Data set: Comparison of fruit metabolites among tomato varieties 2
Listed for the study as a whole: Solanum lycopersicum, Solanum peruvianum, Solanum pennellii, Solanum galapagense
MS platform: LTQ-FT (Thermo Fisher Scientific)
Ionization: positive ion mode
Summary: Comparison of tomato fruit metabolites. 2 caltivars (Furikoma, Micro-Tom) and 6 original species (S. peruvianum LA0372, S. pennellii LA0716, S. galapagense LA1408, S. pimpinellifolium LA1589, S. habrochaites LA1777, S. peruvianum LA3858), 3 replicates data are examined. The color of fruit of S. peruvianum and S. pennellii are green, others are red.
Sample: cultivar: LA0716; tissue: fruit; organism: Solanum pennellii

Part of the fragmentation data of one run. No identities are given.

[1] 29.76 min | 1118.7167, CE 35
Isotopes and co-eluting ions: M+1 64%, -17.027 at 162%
615.3787 686
737.2094 444
744.2892 258
755.4425 688
967.8424 503
997.9316 247
1000.6128 606
1033.1768 307
1046.9709 379
1058.3638 999

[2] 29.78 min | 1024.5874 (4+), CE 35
452.2583 213
669.3942 288
785.4421 486
834.3425 399
863.4969 715
933.7441 557
967.6416 412
971.2194 941
991.4431 267
997.1488 181
1006.7273 500
1197.4392 126
1198.7097 999
1220.5604 358

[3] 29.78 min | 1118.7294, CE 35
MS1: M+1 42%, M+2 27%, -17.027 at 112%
543.4535 398
556.5939 313
635.3257 194
663.5587 665
665.2841 495
986.2352 559
1018.2334 487
1023.2253 999
1031.1914 331
1087.0756 202
1090.2439 463

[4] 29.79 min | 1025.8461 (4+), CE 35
734.5020 391
766.7369 281
863.1855 303
884.8219 250
894.3928 267
895.3215 349
907.2324 326
913.9489 224
914.9009 528
942.7694 999
943.5721 776
999.7051 272
1001.3320 676
1007.4641 238
1049.6941 477
1051.6489 237
1106.8658 646
1126.9958 634
1128.1250 491
1135.5575 536
1156.2861 512
1248.5516 545

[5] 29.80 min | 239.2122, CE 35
84.9226 17
87.0603 11
110.8524 11
133.1652 127
149.8656 16
158.8328 22
160.1716 26
165.1921 12
177.1893 30
181.0631 26
193.1145 54
195.1349 46
198.9445 20
203.0596 92
204.1214 70
208.2591 38
210.1788 17
211.0606 23
212.1329 37
219.1140 42
221.1803 999
223.1456 17

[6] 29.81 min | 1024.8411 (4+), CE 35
375.1750 301
502.8630 219
630.3457 158
635.8634 542
691.7956 480
697.2096 530
741.7212 566
779.6295 681
800.3346 999
840.8818 296
857.3163 194
862.8401 170
919.0358 161
922.9987 907
943.4279 249
1106.4181 710
1155.0161 460
1165.2795 444
1248.3545 195
1250.1770 280
1756.9945 133

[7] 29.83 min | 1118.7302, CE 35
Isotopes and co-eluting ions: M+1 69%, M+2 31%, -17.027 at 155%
356.4423 618
546.9875 302
609.0496 87
725.3541 142
759.4519 504
787.4883 311
829.2695 999
859.3571 75
899.0021 213
928.4625 124
956.4741 596
1074.3835 409
1082.6809 588
1100.5519 348

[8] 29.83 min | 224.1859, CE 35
81.0761 16
140.1180 14
151.1349 32
159.0842 31
160.1858 89
160.9935 84
162.0609 11
182.9809 248
188.0993 37
189.0531 66
190.0657 31
192.9128 32
196.0773 60
197.0658 82
198.9672 31
200.8710 65
205.9896 20
207.1891 999
208.1474 602
210.0695 111

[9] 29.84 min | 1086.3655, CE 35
539.7780 71
653.9306 80
710.3264 145
714.2045 492
752.5834 65
761.3740 81
767.2265 97
769.3919 201
777.9214 153
778.5901 126
867.1492 69
887.1895 105
923.6833 160
924.4901 174
929.4908 77
943.0568 186
983.3365 102
1018.7859 81
1030.0603 288
1036.1759 122
1044.6917 999
1068.4553 62

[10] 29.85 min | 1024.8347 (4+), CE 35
300.4565 120
555.4359 84
556.3098 192
707.6375 239
862.5463 71
893.8772 295
896.1512 337
913.4263 230
989.5979 236
999.5918 107
1097.3909 186
1197.6895 999
1199.5516 160
1216.7136 142
1249.3142 259
1287.7736 103
1405.2230 123
1405.8643 562
1639.5769 263

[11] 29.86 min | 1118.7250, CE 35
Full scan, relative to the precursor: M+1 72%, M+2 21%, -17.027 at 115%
516.4149 576
632.8099 501
668.9771 778
791.8823 999
1082.0308 449

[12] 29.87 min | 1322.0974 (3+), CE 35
403.3821 52
715.4448 122
765.9590 69
855.0922 49
879.2345 65
965.7456 62
978.0382 106
990.9144 103
1077.9331 81
1079.2892 73
1089.8149 275
1159.0944 56
1173.8567 73
1189.8298 558
1191.1560 75
1198.3749 61
1258.3655 54
1353.2295 179
1403.2365 80
1476.5076 295
1625.0983 999
1625.7522 42

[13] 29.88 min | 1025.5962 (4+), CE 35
731.2358 375
744.2546 354
746.4319 254
792.5298 224
850.7407 252
863.2559 203
914.3170 618
942.8019 999
944.0649 242
969.9803 244
1006.2803 320
1041.8035 306
1050.3976 235
1069.4972 264
1092.5417 175
1106.6987 850
1107.6733 885
1127.1703 172
1135.7278 222
1155.5454 781
1248.9404 745
1249.6071 212

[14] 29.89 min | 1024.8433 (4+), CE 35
670.0013 150
679.3273 146
734.5118 408
766.5613 358
817.4619 220
863.1472 336
885.1451 146
896.2557 157
914.3503 999
930.9617 423
942.4105 678
983.1230 169
1000.8768 765
1050.5968 338
1106.8440 382
1119.3479 492
1155.4928 156
1232.8020 284
1239.5833 714
1249.1815 500
1250.4668 261
1275.1438 488

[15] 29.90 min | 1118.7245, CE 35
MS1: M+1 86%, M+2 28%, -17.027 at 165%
324.1642 105
792.0261 145
920.5284 204
1043.6316 167
1077.8387 415
1081.4559 348
1082.2905 204
1090.7988 915
1100.4880 999

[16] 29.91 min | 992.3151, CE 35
375.1196 68
488.0906 182
602.1147 121
697.3297 58
698.2847 55
715.2174 999
716.2110 187
775.5789 109
784.3207 86
813.0220 67
825.3362 60
860.5044 100
869.6697 129
875.7424 55
877.0189 47
902.6902 661
910.3754 154
918.6567 103
919.3573 115
923.4385 75
932.6063 172
935.9427 181

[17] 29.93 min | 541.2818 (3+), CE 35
453.7794 15
482.0028 17
491.3410 126
497.9509 42
509.6857 74
524.7418 11
525.7518 82
582.9044 22
626.3082 11
680.0350 46
736.5380 999
737.4537 47

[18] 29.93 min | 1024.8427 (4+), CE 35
542.9727 289
556.5161 541
587.6113 236
618.3779 395
647.8675 370
652.9410 379
767.1845 610
832.9071 417
861.0007 452
862.1361 668
863.4219 298
897.4084 92
909.2388 156
943.4600 169
1007.3503 209
1199.0488 175
1248.1053 999
1249.1663 817
1250.4792 198

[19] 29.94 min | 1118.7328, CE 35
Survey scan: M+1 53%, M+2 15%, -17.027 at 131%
501.8156 753
920.4646 427
927.2065 999
1018.5253 234
1082.1628 343
1086.2335 223

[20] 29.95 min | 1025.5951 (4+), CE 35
738.1428 320
821.1635 809
863.2019 522
881.9580 342
894.4799 359
904.1517 589
913.8354 854
915.0157 370
943.2030 999
951.0669 439
951.9424 416
984.0415 449
991.5729 336
1097.9988 371
1107.7271 893
1134.8278 737
1162.0935 860
1181.0547 633
1249.1240 325
1250.1411 468
1312.5245 468
1313.2891 347

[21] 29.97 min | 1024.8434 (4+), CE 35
469.5170 999
688.5773 198
721.4858 891
757.0584 228
862.6483 780
892.7490 298
908.1899 489
950.7401 501
964.7330 620
1008.3687 203
1127.7196 516
1190.0745 292
1198.8605 877
1203.5599 573
1291.2626 475
1366.6434 597

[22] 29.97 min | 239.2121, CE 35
76.9702 11
89.0741 15
137.1512 17
165.0572 14
175.0388 21
177.2022 10
181.0819 32
193.2365 144
197.1482 21
203.1059 37
207.0000 11
211.2069 36
218.8991 19
221.1269 999

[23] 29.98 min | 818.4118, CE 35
455.0772 31
472.2377 52
571.3166 33
642.3299 62
665.7964 90
666.4236 32
679.7639 273
680.4077 191
688.0132 57
722.3688 127
723.0496 53
727.5730 64
730.5797 47
736.4894 631
744.4874 150
764.2791 37
777.7957 378
778.4939 100
786.5986 999
795.6779 49
800.9421 178
808.3553 33

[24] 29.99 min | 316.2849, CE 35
95.0640 18
121.1125 14
135.1560 13
137.1299 10
161.1039 15
221.2613 17
233.2730 22
239.1181 12
245.2799 32
262.2777 48
263.3289 55
280.2837 806
298.2834 999
302.1057 64

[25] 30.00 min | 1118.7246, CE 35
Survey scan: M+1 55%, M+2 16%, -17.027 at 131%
687.4393 999
732.8734 205
792.3854 370
794.6252 297
1026.2397 420
1082.5240 256

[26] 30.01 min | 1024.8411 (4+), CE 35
390.5047 411
664.2229 163
682.7104 394
712.4682 609
796.4329 296
862.4717 165
887.2799 483
892.4833 539
971.1129 269
975.9319 815
978.6191 699
1011.7976 999
1078.6865 301
1198.7759 246
1282.5476 212

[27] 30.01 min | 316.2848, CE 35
109.0717 15
111.0416 11
119.1372 16
123.1270 19
137.1556 17
147.0317 11
161.1990 12
251.1555 15
262.1705 46
263.2400 44
268.2542 25
298.2767 999
302.1054 45

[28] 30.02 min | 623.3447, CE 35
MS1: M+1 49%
267.2822 262
269.2986 80
285.2811 95
351.3624 61
369.3284 70
395.3111 58
411.0908 527
425.2386 59
443.2769 512
461.3132 771
477.0519 69
479.2405 314
485.3457 88
503.3916 142
531.1176 51
541.2521 63
559.3747 51
569.2868 144
575.5109 59
587.3068 297
591.3115 90
605.2299 999

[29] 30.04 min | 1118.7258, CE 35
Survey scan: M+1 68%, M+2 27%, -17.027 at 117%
458.4541 190
794.5903 277
818.5985 315
922.5244 115
956.5450 789
987.5497 250
996.7537 335
1028.3962 357
1060.8477 184
1068.0557 535
1082.4979 564
1086.2087 184
1100.4768 999

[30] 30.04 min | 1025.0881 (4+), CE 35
765.1716 216
775.9753 999
822.0967 306
834.4303 76
844.5667 194
858.0751 799
861.9718 713
862.7377 93
863.4144 261
891.0878 175
916.9639 140
943.6954 184
977.5323 301
999.7303 241
1002.0056 58
1007.0046 201
1175.7626 105
1192.1525 294
1199.2390 561
1218.7395 316
1844.9882 146
1884.0823 294

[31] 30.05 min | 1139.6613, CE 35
914.5887 18
1010.5920 34
1053.5576 35
1077.6036 11
1081.5232 999
1082.6438 36
1111.6062 31
1121.6074 413
1122.4846 18

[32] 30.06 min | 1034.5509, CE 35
380.4467 15
398.3344 30
416.4721 76
560.4845 11
578.4332 45
854.5450 12
872.5801 18
884.6503 17
902.5021 51
1016.4752 999
1017.3650 23

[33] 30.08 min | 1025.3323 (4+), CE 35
457.6950 92
556.3112 267
557.0439 169
568.5740 62
613.7150 40
683.7040 151
741.2776 86
778.0585 380
785.1290 138
800.6727 150
854.1404 130
862.3242 115
890.6488 320
894.4608 184
938.2615 232
952.1410 119
1007.4008 95
1087.5859 103
1155.6313 120
1239.4834 225
1248.8563 999
1472.7076 434

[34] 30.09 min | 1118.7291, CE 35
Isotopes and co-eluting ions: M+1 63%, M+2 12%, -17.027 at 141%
357.0640 344
678.7993 378
714.3763 260
761.7877 300
811.1898 619
869.5125 999
968.6379 702
971.3933 271
988.2318 391

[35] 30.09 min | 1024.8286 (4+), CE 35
832.3735 187
894.3354 999
905.5974 119
920.5383 542
1078.5499 149
1139.6997 404
1249.2188 320
1405.4501 329

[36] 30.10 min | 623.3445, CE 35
195.2275 77
211.2007 53
267.2635 150
269.3044 80
283.3115 69
336.9161 65
351.2066 76
379.2573 97
393.3193 60
395.4612 65
411.2503 435
413.2079 92
443.2646 330
461.3491 752
478.7363 68
479.3474 271
503.3184 80
533.1892 75
569.4070 95
587.2736 345
591.2542 92
605.3461 999

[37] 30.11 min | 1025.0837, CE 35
330.3203 259
594.4282 251
613.3856 262
744.1736 789
774.1635 165
816.4874 865
844.6746 479
863.1482 162
879.4628 696
896.0854 534
903.2281 222
927.0925 650
973.0613 322
999.2202 999

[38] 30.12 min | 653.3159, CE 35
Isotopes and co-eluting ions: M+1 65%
209.1266 113
226.8294 73
283.1658 509
324.0835 56
353.1037 254
367.3643 68
391.2499 84
409.2283 85
419.3574 60
426.2486 91
427.0623 249
441.3929 85
455.3646 52
473.3447 103
491.2674 544
509.3026 426
561.3680 71
572.3096 96
593.6053 119
617.0305 133
621.3243 64
635.2628 999

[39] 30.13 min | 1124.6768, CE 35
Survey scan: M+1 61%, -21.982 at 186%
864.4622 15
899.5475 17
949.5271 17
994.7216 15
995.7080 74
1038.5234 38
1062.8218 11
1065.9121 187
1066.6387 999
1067.6934 37
1096.1121 13
1096.7158 32
1105.9498 33
1106.6560 232
1107.5959 15

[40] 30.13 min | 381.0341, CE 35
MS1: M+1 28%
296.1431 15
311.9279 309
313.0215 999

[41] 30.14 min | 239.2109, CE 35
88.9285 128
113.0855 19
117.1037 20
119.1478 42
123.1573 35
133.1253 165
150.9151 31
163.0618 22
170.9823 55
181.2110 73
185.2372 25
193.1097 208
198.0486 25
202.9721 283
204.0071 67
207.2591 24
208.1648 199
211.0960 108
211.9158 53
221.2120 999
222.2458 19
224.0881 23

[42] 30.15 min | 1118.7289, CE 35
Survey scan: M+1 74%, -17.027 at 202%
470.2060 78
601.9530 684
643.5720 999
795.1343 163
822.2002 78
891.3770 348
956.7040 200
1018.4613 113
1020.4849 168
1051.4393 148
1064.6667 798
1100.5955 599

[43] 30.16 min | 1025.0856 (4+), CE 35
655.2758 83
681.9827 112
768.9286 250
922.4458 70
942.5754 340
974.9500 999
980.4158 248
1106.4741 642
1226.5587 253
1284.0731 320
1514.5532 70

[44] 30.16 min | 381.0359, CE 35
296.0734 14
311.9833 302
312.9947 999

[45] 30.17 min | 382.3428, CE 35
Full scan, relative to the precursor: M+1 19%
253.2347 42
313.9220 328
364.3830 999

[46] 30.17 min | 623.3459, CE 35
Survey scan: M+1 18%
195.0952 72
269.0959 118
319.0858 84
379.2633 74
393.2250 70
411.2308 332
425.4621 89
427.3516 65
443.2520 267
460.7499 135
461.4443 537
479.2742 337
495.2404 70
541.3352 67
542.0259 89
549.5203 57
551.3962 57
559.3787 110
569.1840 136
587.3713 401
591.2120 141
605.3036 999

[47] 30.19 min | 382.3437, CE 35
253.3091 51
314.0487 385
364.3506 999

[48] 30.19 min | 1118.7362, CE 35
486.2131 231
728.5684 400
839.5430 978
890.5967 655
906.6158 999
909.6766 565
1071.6040 831
1074.7617 295

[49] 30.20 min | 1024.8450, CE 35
541.5894 322
586.2196 228
732.1643 451
772.5552 624
779.0455 976
779.8065 440
844.0707 452
855.8123 999
874.5339 722
887.5056 460
926.3917 928
942.4357 860
1006.5627 382

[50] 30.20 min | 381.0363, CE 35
311.9846 332
312.9641 999

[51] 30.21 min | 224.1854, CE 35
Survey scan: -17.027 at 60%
121.1442 14
139.1553 12
144.9536 12
150.1153 12
153.1072 63
164.1675 28
178.0895 50
181.1139 17
183.0000 534
187.0819 14
188.0874 33
189.1691 20
189.8678 58
193.1859 24
196.2052 95
197.1665 37
199.0070 28
206.1058 45
207.1153 902
208.1361 999
209.1345 40
210.1252 37

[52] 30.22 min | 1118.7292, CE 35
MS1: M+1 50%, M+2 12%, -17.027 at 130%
485.4235 977
509.5942 932
542.3180 999
665.0240 750
795.3228 476
869.1063 214
890.1434 946
892.4880 877
901.9957 457
906.5385 346
979.4177 678
1058.2964 461

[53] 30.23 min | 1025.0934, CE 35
679.5991 999
696.7183 547
765.9481 798
863.3855 839
927.3988 631
950.1948 839
955.9895 553
986.3821 644
1010.0544 110

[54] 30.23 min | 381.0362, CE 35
296.1086 14
311.9268 317
312.9106 999

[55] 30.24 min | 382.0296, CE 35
253.3584 31
313.8853 999
364.3472 574

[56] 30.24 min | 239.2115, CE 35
105.0546 170
106.9736 191
109.0694 283
112.1172 128
130.9896 236
139.9156 80
142.9600 166
157.1430 158
167.1413 216
167.8742 59
169.1231 80
175.0102 152
179.1962 226
184.2106 94
192.8744 391
198.0881 343
202.1403 492
203.0096 520
208.2003 999
211.2038 192
222.8995 157
230.7830 218

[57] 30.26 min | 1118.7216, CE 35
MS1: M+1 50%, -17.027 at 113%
556.4050 286
682.4043 174
1045.9291 128
1074.5160 165
1100.5266 999

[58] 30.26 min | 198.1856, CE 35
68.9997 451
79.0801 174
81.0591 632
93.1126 407
95.1298 512
97.0760 999
99.0693 33
101.9155 36
105.0026 33
111.0591 368
114.0567 406
121.1382 557
123.1619 100
124.0571 90
125.0441 206
128.1580 334
135.1616 175
142.1850 83
152.1861 57
156.1901 105
180.1920 144
181.1282 135

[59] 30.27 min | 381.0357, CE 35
296.0037 21
311.9601 315
312.9726 999

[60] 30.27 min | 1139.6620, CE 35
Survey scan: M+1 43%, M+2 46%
914.6138 11
1010.6274 36
1053.5563 23
1081.5316 999
1082.5490 37
1111.6602 20
1121.5776 362
1122.5691 15
